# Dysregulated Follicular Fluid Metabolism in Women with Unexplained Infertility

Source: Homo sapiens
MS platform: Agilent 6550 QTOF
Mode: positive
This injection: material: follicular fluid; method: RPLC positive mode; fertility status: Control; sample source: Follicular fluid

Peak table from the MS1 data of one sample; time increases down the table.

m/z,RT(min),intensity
156.1353,2.76,4.5e2
279.1877,2.76,4.5e2
565.1480,2.76,4.4e2
190.0296,2.83,2.3e3
163.0494,2.83,2.1e3
245.0947,2.83,2.0e3
172.0145,2.83,1.3e3
276.9754,2.83,1.1e3
251.1570,2.83,1.1e3
190.1400,2.83,1.0e3
208.9530,2.83,1.0e3
103.9537,2.83,7.1e2
224.0668,2.83,6.0e2
253.1040,2.83,5.1e2
191.9663,2.83,5.0e2
252.8981,2.83,4.1e2
154.0901,2.92,9.1e2
253.0083,2.92,8.1e2
112.1110,2.92,7.5e2
169.1253,2.92,6.8e2
192.8420,2.92,6.6e2
164.0796,2.92,5.7e2
245.1867,2.92,5.4e2
217.1596,2.92,5.3e2
160.1310,2.99,9.7e3
181.0932,2.99,4.8e3
158.1152,2.99,4.6e3
140.0681,2.99,1.3e3
316.0098,2.99,8.8e2
304.1978,2.99,8.0e2
317.0082,2.99,7.0e2
216.1560,2.99,5.3e2
286.1219,2.99,4.6e2
117.9922,2.99,3.9e2
186.1097,3.06,2.5e3
181.0665,3.06,1.3e3
271.2342,3.06,9.1e2
156.9750,3.06,7.8e2
239.9711,3.06,6.7e2
131.1602,3.06,5.3e2
128.0686,3.11,2.9e3
275.1066,3.11,2.5e3
178.0837,3.11,7.8e2
178.0652,3.11,7.7e2
149.9417,3.11,4.0e2
268.0025,3.15,1.1e3
204.0046,3.15,8.4e2
202.9975,3.15,7.9e2
191.9379,3.15,6.8e2
258.0391,3.15,6.4e2
213.0146,3.15,4.6e2
165.0288,3.21,8.8e3
246.1838,3.21,1.6e3
211.0182,3.21,1.1e3
173.0530,3.21,9.4e2
284.2904,3.21,9.1e2
452.8745,3.21,7.3e2
191.0796,3.21,6.6e2
198.0908,3.21,4.4e2
193.0808,3.21,4.3e2
232.0377,3.21,4.2e2
235.1257,3.21,4.0e2
206.0251,3.21,3.9e2
142.0839,3.26,6.1e3
335.0108,3.26,4.5e2
173.0107,3.27,8.1e2
101.0179,3.27,7.2e2
169.0479,3.27,5.6e2
100.9551,3.27,4.5e2
127.1209,3.31,1.6e3
160.0007,3.31,5.1e2
137.0600,3.40,1.5e3
134.8840,3.40,7.7e2
392.9491,3.40,4.7e2
269.1440,3.44,1.3e3
205.1859,3.44,1.2e3
129.0528,3.44,8.9e2
109.0385,3.44,7.1e2
192.9263,3.48,8.3e2
190.9293,3.56,1.1e3
112.9755,3.56,1.0e3
136.5635,3.56,8.4e2
128.9820,3.56,7.2e2
129.0693,3.56,6.7e2
140.1120,3.56,5.8e2
128.9613,3.56,3.6e2
186.1462,3.60,2.5e3
230.1822,3.60,1.7e3
254.1372,3.60,7.3e2
248.8037,3.60,5.5e2
227.0730,3.60,5.0e2
215.0559,3.60,4.8e2
265.0581,3.60,4.8e2
239.0797,3.64,2.3e3
189.9891,3.64,1.8e3
144.0429,3.64,9.4e2
154.0460,3.64,8.1e2
166.0471,3.64,7.2e2
102.9464,3.64,6.3e2
253.0103,3.64,5.7e2
117.0556,3.68,1.0e4
143.0710,3.68,8.3e3
142.0625,3.68,4.6e3
101.0941,3.68,1.6e3
108.0453,3.68,1.1e3
137.0374,3.68,9.1e2
189.0328,3.68,8.5e2
170.0573,3.75,1.3e4
160.0736,3.75,3.1e3
189.0179,3.75,8.7e2
376.8946,3.75,6.8e2
257.1457,3.79,2.2e3
137.0665,3.79,1.8e3
172.0122,3.79,1.3e3
263.1285,3.79,7.9e2
191.0115,3.83,6.9e3
197.1195,3.83,5.2e3
141.0521,3.83,2.0e3
104.0689,3.83,1.3e3
199.0896,3.83,1.2e3
226.1022,3.83,1.0e3
206.0970,3.83,9.5e2
225.0647,3.83,5.9e2
193.0087,3.87,2.7e3
178.0861,3.87,1.8e3
187.0850,3.87,1.5e3
122.0078,3.87,1.4e3
198.1169,3.87,1.3e3
921.9999,3.87,7.9e2
310.9395,3.87,7.0e2
112.0746,3.94,1.1e4
203.0818,3.94,5.4e3
177.0983,3.94,2.2e3
211.0912,3.94,1.3e3
200.0914,3.94,1.2e3
622.0218,3.94,9.0e2
221.0863,3.94,7.4e2
193.0467,3.94,7.3e2
253.1041,3.94,7.0e2
300.1427,3.94,6.2e2
218.1354,3.99,8.7e3
134.0589,3.99,1.7e3
272.1431,3.99,1.7e3
193.0848,3.99,1.2e3
263.1262,3.99,1.1e3
161.0692,3.99,9.4e2
275.1570,3.99,9.2e2
309.1633,3.99,6.9e2
122.1013,3.99,6.7e2
249.1431,4.03,1.0e4
218.1718,4.03,8.3e3
108.0661,4.03,2.7e3
260.1456,4.03,2.2e3
172.9870,4.03,1.3e3
281.1352,4.03,1.3e3
203.1163,4.03,1.1e3
244.1517,4.03,1.1e3
255.1569,4.03,9.3e2
190.8452,4.03,9.2e2
260.1101,4.03,8.4e2
279.1876,4.03,8.3e2
227.0833,4.03,6.8e2
331.2229,4.03,6.6e2
132.9709,4.09,1.1e4
215.0859,4.09,7.7e3
245.1254,4.09,4.6e3
277.1724,4.09,4.2e3
171.0588,4.09,3.4e3
172.0943,4.09,3.0e3
376.2278,4.09,3.0e3
329.1535,4.09,2.7e3
352.2283,4.09,2.5e3
309.2344,4.09,2.4e3
173.0766,4.09,2.1e3
151.0370,4.09,1.9e3
301.1721,4.09,1.5e3
183.1451,4.09,1.4e3
254.0962,4.09,1.4e3
200.1619,4.09,1.2e3
194.0774,4.09,1.1e3
241.1407,4.09,9.6e2
144.9954,4.09,8.9e2
184.1020,4.09,8.1e2
159.0421,4.09,7.8e2
316.1281,4.09,7.6e2
209.1323,4.15,6.8e3
109.0732,4.15,2.6e3
138.0901,4.15,2.5e3
155.0680,4.15,1.4e3
287.2657,4.15,1.2e3
106.0697,4.15,8.9e2
213.0676,4.15,6.5e2
172.0140,4.22,1.2e3
191.0811,4.22,1.2e3
310.7561,4.22,8.7e2
157.9719,4.22,6.2e2
159.1125,4.29,2.1e3
178.0817,4.29,1.7e3
129.1001,4.29,1.6e3
146.1150,4.29,1.1e3
402.2075,4.35,9.0e3
360.1970,4.35,6.4e3
172.1307,4.35,6.1e3
319.1321,4.35,5.9e3
132.0996,4.35,3.9e3
105.0352,4.35,3.0e3
291.1377,4.35,1.5e3
249.1528,4.43,7.1e3
229.0998,4.43,6.1e3
199.1285,4.43,4.4e3
290.1919,4.43,4.3e3
313.1592,4.43,3.7e3
198.1462,4.43,1.5e3
218.0201,4.43,1.4e3
450.2637,4.43,1.2e3
268.1138,4.43,9.0e2
116.1050,4.50,1.2e4
112.0458,4.50,9.7e3
215.1241,4.50,5.2e3
235.0932,4.50,4.5e3
134.9676,4.50,4.1e3
169.0843,4.50,4.0e3
362.1102,4.50,3.1e3
168.0628,4.50,3.1e3
210.1109,4.50,2.5e3
256.1711,4.50,2.4e3
185.1151,4.50,2.3e3
193.0827,4.50,2.0e3
199.0926,4.50,2.0e3
292.1613,4.50,1.9e3
277.1026,4.50,1.8e3
366.7160,4.50,9.6e2
291.1918,4.57,6.9e3
316.1715,4.57,5.2e3
274.1615,4.57,4.6e3
167.1047,4.57,4.5e3
180.0185,4.57,3.9e3
135.0452,4.57,3.6e3
160.1094,4.57,2.8e3
127.0734,4.57,2.7e3
221.1134,4.57,2.5e3
192.1006,4.57,2.4e3
257.1410,4.57,2.4e3
279.1175,4.57,2.3e3
222.1098,4.57,2.1e3
216.1561,4.57,2.0e3
321.1467,4.57,1.8e3
216.1217,4.57,1.7e3
150.1097,4.57,1.6e3
251.0877,4.57,1.6e3
179.0244,4.57,1.5e3
277.1389,4.57,1.2e3
304.1713,4.57,1.2e3
164.9257,4.57,1.1e3
223.1297,4.62,1.4e4
254.0907,4.62,1.2e4
222.0287,4.62,7.7e3
163.1190,4.62,7.6e3
213.1440,4.62,7.6e3
193.1203,4.62,6.2e3
202.0616,4.62,5.4e3
153.0885,4.62,4.6e3
274.1952,4.62,4.5e3
286.1614,4.62,3.1e3
263.0850,4.62,2.6e3
351.2806,4.62,2.5e3
318.1860,4.62,2.5e3
276.1758,4.62,2.4e3
224.0261,4.62,2.2e3
329.1924,4.62,1.8e3
149.0575,4.62,1.7e3
243.0822,4.62,1.4e3
200.1261,4.62,1.3e3
262.1604,4.62,1.2e3
404.2587,4.70,9.9e3
223.0937,4.70,6.4e3
334.2172,4.70,5.9e3
113.0576,4.70,5.6e3
244.1148,4.70,4.7e3
295.1485,4.70,4.4e3
360.2331,4.70,4.3e3
333.1444,4.70,4.3e3
115.0730,4.70,4.2e3
243.1170,4.70,4.1e3
201.1346,4.70,3.8e3
131.0672,4.70,2.6e3
241.1052,4.70,2.1e3
301.1160,4.70,1.5e3
221.1518,4.70,1.5e3
140.0527,4.70,1.4e3
173.0545,4.70,1.4e3
334.1806,4.70,1.1e3
209.0515,4.77,9.8e3
460.2120,4.77,5.4e3
212.1613,4.77,5.1e3
327.1897,4.77,4.8e3
408.2659,4.77,4.5e3
140.1063,4.77,4.0e3
154.0841,4.77,3.4e3
101.0584,4.77,3.4e3
297.1649,4.77,2.9e3
183.0994,4.77,2.8e3
181.0580,4.77,2.7e3
175.0925,4.77,2.6e3
253.1381,4.77,2.6e3
325.1586,4.77,2.5e3
381.2180,4.77,2.5e3
171.0980,4.77,2.5e3
350.2120,4.77,2.3e3
171.1124,4.77,2.2e3
130.1203,4.77,2.2e3
299.1489,4.77,2.1e3
328.1983,4.77,1.9e3
323.1428,4.77,1.8e3
153.0522,4.77,1.6e3
337.1580,4.77,1.5e3
189.0994,4.83,1.2e4
344.2024,4.83,1.1e4
348.2323,4.83,9.5e3
288.1764,4.83,8.8e3
730.3457,4.83,6.3e3
217.1323,4.83,5.8e3
195.1178,4.83,5.6e3
135.1145,4.83,5.0e3
345.2027,4.83,5.0e3
318.2222,4.83,4.8e3
184.1306,4.83,4.6e3
206.1721,4.83,4.4e3
355.0588,4.83,3.5e3
336.2332,4.83,3.4e3
269.1507,4.83,3.2e3
320.2379,4.83,3.1e3
206.0708,4.83,3.1e3
124.0815,4.83,3.1e3
280.1515,4.83,3.0e3
163.0362,4.83,2.8e3
106.0845,4.83,2.6e3
191.1039,4.83,2.3e3
385.1892,4.83,1.6e3
299.1070,4.83,1.4e3
257.0537,4.90,1.3e4
159.0800,4.90,1.3e4
108.0793,4.90,1.3e4
302.1110,4.90,8.6e3
172.1667,4.90,7.8e3
271.1650,4.90,7.1e3
298.2182,4.90,6.2e3
273.0944,4.90,5.2e3
211.1305,4.90,5.1e3
320.2012,4.90,4.2e3
225.1457,4.90,4.1e3
270.1850,4.90,3.5e3
274.0818,4.90,2.8e3
348.1917,4.90,2.5e3
279.0355,4.90,2.4e3
131.0486,4.90,2.4e3
290.2262,4.90,2.2e3
144.0549,4.90,2.1e3
301.1692,4.90,1.9e3
316.1299,4.90,1.7e3
258.1311,4.90,1.6e3
420.2533,4.90,1.4e3
202.0419,4.90,9.9e2
174.1459,4.99,1.4e4
165.0869,4.99,1.1e4
365.2255,4.99,9.7e3
268.1511,4.99,8.6e3
167.1118,4.99,6.0e3
141.0886,4.99,5.1e3
347.1644,4.99,4.6e3
265.1390,4.99,2.5e3
156.1358,4.99,1.8e3
164.1064,4.99,1.4e3
236.1378,5.04,1.2e4
390.2433,5.04,1.0e4
133.0838,5.04,6.8e3
284.1463,5.04,5.4e3
167.0821,5.04,5.0e3
244.2228,5.04,5.0e3
374.2473,5.04,4.6e3
152.1050,5.04,4.6e3
238.1366,5.04,4.5e3
142.1204,5.04,4.1e3
521.2692,5.04,3.5e3
331.2219,5.04,3.1e3
161.0598,5.04,2.9e3
123.0427,5.04,2.4e3
321.1267,5.04,2.3e3
402.2428,5.04,2.2e3
330.1858,5.04,2.0e3
298.1621,5.04,1.5e3
381.1837,5.04,1.5e3
169.1304,5.11,9.7e3
244.0681,5.11,7.8e3
182.1153,5.11,5.3e3
151.0734,5.11,4.5e3
359.2133,5.11,4.5e3
245.1902,5.11,4.0e3
284.2015,5.11,4.0e3
146.1153,5.11,3.9e3
